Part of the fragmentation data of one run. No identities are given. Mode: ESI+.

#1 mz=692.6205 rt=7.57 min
55.0562 2, 59.0597 1, 100.1124 33, 295.1891 1, 319.1936 24, 320.1968 20, 321.2117 4, 328.9324 2, 342.9526 2, 375.2212 8, 376.2261 7, 572.4587 2, 577.5214 22, 631.4620 3, 632.4328 2, 632.4662 34, 692.6220 100

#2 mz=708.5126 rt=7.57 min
383.1441 2, 411.3168 4, 435.3300 1, 439.2050 4, 495.2672 27, 551.3292 29, 575.4951 1, 575.5104 5, 607.3943 33, 663.4554 74, 667.2374 1, 708.5111 100

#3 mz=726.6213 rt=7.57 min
311.2586 7, 313.2731 12, 339.2946 4, 411.3491 6, 427.3442 11, 435.3456 5, 437.3685 14, 439.3740 5, 453.3075 4, 453.3575 43, 455.3707 17, 481.3860 14, 549.4912 45, 554.3225 4, 575.5062 9, 593.5059 4, 609.3934 4, 666.4577 11, 685.4408 29, 691.5874 81, 709.6008 29, 726.6188 100

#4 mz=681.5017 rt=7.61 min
383.1452 1, 384.1433 2, 439.2044 3, 440.2097 5, 495.2691 8, 496.2725 18, 551.3302 4, 552.3344 22, 607.3915 5, 608.3970 34, 663.4673 2, 664.4601 100

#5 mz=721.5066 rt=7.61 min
59.0649 5, 102.1346 1, 103.0888 1, 340.2819 1, 421.2948 3, 422.3002 3, 423.3227 2, 424.3109 3, 574.4922 2, 580.5369 11, 602.5038 3, 602.5282 8, 606.5478 3, 606.5625 4, 715.5203 2, 721.5065 100

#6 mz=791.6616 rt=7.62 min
184.0741 55, 185.0767 12, 186.0781 8, 187.0820 3, 605.5439 7, 605.5662 7, 606.5540 100, 773.6419 3

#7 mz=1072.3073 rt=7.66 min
207.0320 1, 221.0826 1, 223.0664 1, 267.0000 2, 281.0529 5, 297.0826 1, 341.0189 4, 355.0714 15, 371.1022 15, 415.0418 1, 429.0889 11, 445.1222 12, 503.1114 6, 519.1408 2, 577.1370 1, 815.2403 1, 1021.2450 1, 1037.2654 8, 1037.3048 2, 1072.3064 100

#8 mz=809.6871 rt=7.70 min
227.1263 17, 228.1304 11, 491.3803 17, 492.3768 12, 507.3651 15, 508.3806 9, 509.3862 58, 510.3910 100, 511.3910 21, 518.3834 23, 535.3912 15, 536.4028 31, 536.4266 12, 577.5057 9, 577.5258 11, 578.5154 36, 604.5424 49, 626.5948 45, 750.5787 54, 750.6110 17, 774.6330 88, 792.6457 36

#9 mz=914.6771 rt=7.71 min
309.2766 12, 309.2965 2, 310.2779 5, 311.2934 7, 573.4921 9, 601.5113 9, 630.4858 14, 641.4448 21, 658.4694 7, 770.6111 8, 788.6124 8, 812.6068 11, 813.7035 3, 838.6847 3, 852.6249 27, 854.4681 11, 879.6307 26, 879.6871 14, 896.7045 31, 897.6764 32, 897.7037 15, 914.6652 100

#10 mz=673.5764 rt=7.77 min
88.1103 1, 313.2720 8, 314.2834 4, 381.2921 17, 382.2962 1, 382.3169 10, 399.3122 4, 400.3070 7, 523.4698 9, 524.4662 11, 551.5059 10, 552.5098 100, 591.4928 49, 591.5225 3, 673.5710 79

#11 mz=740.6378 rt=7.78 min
311.2565 6, 313.2732 5, 441.3614 12, 449.3645 5, 455.3694 6, 466.3608 10, 467.3759 25, 469.3888 4, 481.3900 5, 495.3835 4, 521.4661 5, 523.4769 6, 549.4841 20, 551.4985 9, 563.5104 6, 575.5197 8, 577.5215 7, 705.5656 4, 705.6044 13, 723.6068 4, 723.6254 14, 740.6348 100

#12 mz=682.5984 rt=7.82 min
74.0990 11, 100.1138 4, 114.0947 4, 310.1753 10, 334.2898 8, 384.2116 11, 496.2672 6, 496.2815 17, 497.2729 14, 551.4977 4, 551.5266 9, 553.3358 19, 609.3879 17, 622.4448 3, 646.5995 26, 646.6294 17, 664.4336 13, 664.4647 24, 664.6064 5, 664.6173 7, 664.6355 22, 665.4659 100

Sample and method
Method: positive ion mode
Run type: pooled QC
Project: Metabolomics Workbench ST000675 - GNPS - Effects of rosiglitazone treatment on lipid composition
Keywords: Metabolomics Workbench, ST000675, MS analysis
